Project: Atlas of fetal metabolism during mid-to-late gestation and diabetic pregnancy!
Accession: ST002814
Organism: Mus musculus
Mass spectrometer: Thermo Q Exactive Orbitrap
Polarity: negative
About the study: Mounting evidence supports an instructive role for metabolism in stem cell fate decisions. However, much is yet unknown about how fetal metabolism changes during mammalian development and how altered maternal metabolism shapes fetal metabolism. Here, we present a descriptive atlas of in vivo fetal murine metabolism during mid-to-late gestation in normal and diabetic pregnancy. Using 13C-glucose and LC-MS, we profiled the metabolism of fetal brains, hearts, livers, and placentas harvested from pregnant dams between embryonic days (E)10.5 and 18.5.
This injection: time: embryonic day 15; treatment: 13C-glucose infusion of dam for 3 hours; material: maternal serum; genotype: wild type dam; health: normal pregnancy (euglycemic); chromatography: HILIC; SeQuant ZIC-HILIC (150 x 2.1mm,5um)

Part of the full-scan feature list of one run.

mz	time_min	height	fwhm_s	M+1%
349.020	9.32	7.9e4	16	37
198.916	9.32	7.0e4	45	-
434.862	9.32	6.2e4	22	-
402.967	9.32	4.8e4	16	-
135.009	9.32	4.7e4	22	-
467.011	9.32	4.3e4	16	-
726.940	9.32	4.2e4	26	-
182.974	9.32	3.9e4	64	-
469.027	9.32	3.8e4	19	-
316.953	9.32	3.7e4	22	-
394.844	9.32	3.6e4	42	-
341.176	9.32	3.5e4	19	-
308.967	9.32	3.4e4	26	-
310.160	9.32	3.2e4	16	-
133.036	9.32	2.9e4	19	-
439.094	9.32	2.7e4	16	-
299.154	9.32	2.6e4	48	-
255.911	9.32	2.4e4	16	-
187.107	9.32	2.0e4	19	-
216.927	9.37	3.2e5	45	-
307.150	9.37	3.1e5	25	24
304.990	9.37	3.0e5	19	-
335.156	9.37	1.1e5	22	31
261.072	9.37	1.1e5	22	-
293.134	9.37	1.0e5	51	27
313.170	9.37	7.6e4	25	-
628.963	9.37	7.3e4	22	-
454.836	9.37	6.8e4	22	-
336.886	9.37	5.6e4	22	-
135.070	9.37	5.4e4	13	-
405.126	9.37	5.0e4	29	-
426.912	9.37	4.6e4	16	-
406.032	9.37	4.4e4	45	-
356.860	9.37	4.2e4	16	-
184.988	9.37	3.8e4	25	-
532.974	9.37	3.4e4	22	-
207.094	9.37	3.3e4	13	-
314.879	9.37	3.2e4	19	-
570.959	9.37	2.8e4	13	-
128.984	9.37	2.8e4	16	-
493.997	9.37	2.5e4	13	-
313.200	9.37	2.4e4	29	-
280.908	9.37	1.7e4	16	-
174.945	9.43	2.4e5	51	-
509.003	9.43	2.2e5	45	24
152.985	9.43	1.7e5	22	-
415.035	9.43	1.5e5	16	-
308.056	9.43	1.3e5	51	-
530.985	9.43	8.5e4	19	-
423.021	9.43	7.9e4	19	-
258.977	9.43	7.8e4	19	-
210.023	9.43	7.0e4	25	-
135.045	9.43	6.8e4	44	-
413.015	9.43	6.5e4	45	-
136.960	9.43	6.0e4	51	-
289.114	9.43	5.6e4	16	-
326.972	9.43	5.2e4	16	-
298.045	9.43	4.3e4	13	-
236.987	9.43	4.2e4	22	-
232.901	9.43	3.6e4	45	-
238.909	9.43	3.2e4	16	-
228.995	9.43	2.9e4	16	-
272.923	9.43	2.6e4	45	-
276.894	9.43	2.5e4	13	-
358.885	9.43	2.4e4	16	-
391.111	9.43	2.3e4	16	-
310.987	9.43	2.1e4	13	-
252.923	9.43	2.0e4	16	-
432.975	9.48	1.4e5	32	-
523.055	9.48	9.6e4	13	-
433.009	9.48	9.5e4	19	23
530.951	9.48	8.5e4	42	-
346.946	9.48	7.3e4	19	-
335.033	9.48	7.2e4	19	-
328.936	9.48	6.1e4	13	-
213.033	9.48	3.6e4	16	-
390.953	9.48	3.5e4	16	-
312.992	9.48	3.2e4	25	-
88.986	9.48	2.7e4	16	-
422.024	9.48	2.0e4	13	-
138.038	9.53	6.6e4	28	-
725.091	9.53	2.9e4	16	-
74.023	9.53	1.9e4	22	-
499.102	9.59	4.1e5	15	22
607.129	9.59	3.8e5	48	23
431.014	9.59	3.5e5	22	-
449.024	9.59	2.5e5	12	-
411.040	9.59	1.7e5	9	-
376.971	9.59	1.3e5	12	-
114.054	9.59	8.5e4	9	-
199.968	9.59	5.0e4	12	-
102.037	9.59	3.3e4	80	-
605.136	9.64	3.0e5	15	39
449.149	9.64	1.0e5	15	-
185.997	9.64	9.7e4	19	-
175.002	9.64	8.2e4	28	-
292.143	9.69	3.4e5	22	-
351.013	9.69	3.3e5	28	-
352.013	9.69	2.7e5	25	-
913.211	9.69	1.7e5	38	-
